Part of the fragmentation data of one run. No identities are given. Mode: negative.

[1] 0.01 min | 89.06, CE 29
87.82:5 88.73:100

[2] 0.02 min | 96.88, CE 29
52.71:4 96.70:100

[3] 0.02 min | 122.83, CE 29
59.80:12 61.02:1 77.74:10 78.86:3 92.95:4 93.82:8 94.96:7 104.85:5 122.92:100

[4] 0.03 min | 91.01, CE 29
88.91:2 90.84:100

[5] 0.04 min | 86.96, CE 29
85.89:9 86.71:100

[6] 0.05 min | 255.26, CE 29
127.23:3 183.39:5 192.96:6 194.33:2 209.94:4 211.01:20 215.97:2 223.06:2 225.81:5 229.55:2 230.20:2 233.39:4 235.85:13 237.00:47 238.23:8 242.00:7 245.78:4 255.21:100

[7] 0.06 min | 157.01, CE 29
90.89:1 110.85:1 112.76:4 138.96:3 156.86:100

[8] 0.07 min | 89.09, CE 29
87.68:5 88.73:100

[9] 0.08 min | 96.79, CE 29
52.66:3 96.71:100

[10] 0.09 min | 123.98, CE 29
61.61:100 78.97:15 79.66:67 92.77:4 104.78:9 123.80:36

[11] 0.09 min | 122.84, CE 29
58.84:8 59.93:4 69.10:2 76.90:2 77.81:7 94.05:1 95.94:2 103.83:4 104.77:5 122.93:100

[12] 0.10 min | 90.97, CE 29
88.86:1 90.76:100

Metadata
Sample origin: Nicotiana tabacum
Material: leaf
Method: LC-MS negative ion mode, Thermo LTQ
Strain: White Burley
Data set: M-CMV infected Nicotiana tabacum
Accession: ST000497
